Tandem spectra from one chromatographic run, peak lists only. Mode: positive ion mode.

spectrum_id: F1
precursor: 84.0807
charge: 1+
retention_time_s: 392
mass: [84.081,84.064,84.056,84.044]
h: [100.00,14.78,4.44,19.01]

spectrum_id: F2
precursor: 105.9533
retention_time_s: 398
mass: [105.953,88.075,86.040]
h: [69.02,100.00,50.47]

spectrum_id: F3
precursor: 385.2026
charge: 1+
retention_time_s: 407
mass: [344.175,300.186,285.163,271.147,257.132,245.059,243.116,231.043,229.101,227.049,217.101,216.093,215.085,201.069,188.048,187.054,173.038,165.033,164.025,149.002,122.986,121.966]
h: [12.29,11.30,44.92,33.50,100.00,28.44,55.71,12.23,34.81,10.88,27.15,21.02,31.88,45.61,11.54,94.92,37.67,11.22,14.05,11.29,11.38,60.74]

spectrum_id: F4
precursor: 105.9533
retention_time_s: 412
mass: [105.953,88.076]
h: [86.07,100.00]

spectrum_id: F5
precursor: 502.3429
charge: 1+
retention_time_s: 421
mass: [485.281,457.284,401.222,345.160,222.005,139.008,123.998,123.080,121.853,105.013]
h: [100.00,24.45,45.85,14.65,3.40,2.37,2.64,3.05,2.73,2.34]

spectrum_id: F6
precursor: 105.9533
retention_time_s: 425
mass: [105.953,88.075]
h: [25.32,100.00]

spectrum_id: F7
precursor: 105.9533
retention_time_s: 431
mass: [88.076]
h: [100.00]

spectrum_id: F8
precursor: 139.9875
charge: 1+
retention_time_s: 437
mass: [139.987,122.071,116.972,98.984,98.961,98.059]
h: [3.16,3.08,100.00,4.91,4.79,2.90]

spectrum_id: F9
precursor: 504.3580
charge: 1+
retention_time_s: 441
mass: [487.295,473.316,463.292,441.373,431.233,417.255,375.171,361.193,319.108,305.127,263.045,143.099,134.009,123.080,99.044,97.064,95.085]
h: [22.75,14.15,4.60,6.99,37.35,13.18,100.00,28.37,37.01,6.48,18.53,3.21,3.52,5.17,3.39,4.07,4.97]

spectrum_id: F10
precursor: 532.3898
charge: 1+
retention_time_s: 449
mass: [487.335,431.272,375.209,375.170,319.145,319.109,263.082,263.046]
h: [54.98,58.94,100.00,13.76,35.69,7.54,14.97,4.07]

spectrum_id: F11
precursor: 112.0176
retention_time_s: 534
mass: [107.012,98.007,97.009,89.002,88.004]
h: [2.37,58.89,5.40,100.00,9.25]

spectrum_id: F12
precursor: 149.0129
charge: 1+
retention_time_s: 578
mass: [149.013,125.997,121.966,107.987]
h: [11.16,100.00,11.22,7.93]

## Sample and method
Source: Homo sapiens
MS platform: Q Exactive
Preparation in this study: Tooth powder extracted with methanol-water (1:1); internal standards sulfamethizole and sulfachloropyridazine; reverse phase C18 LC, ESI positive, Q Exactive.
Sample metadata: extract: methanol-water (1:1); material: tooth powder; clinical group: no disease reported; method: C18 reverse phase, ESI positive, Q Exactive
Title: phase2 1000 teeth
MassIVE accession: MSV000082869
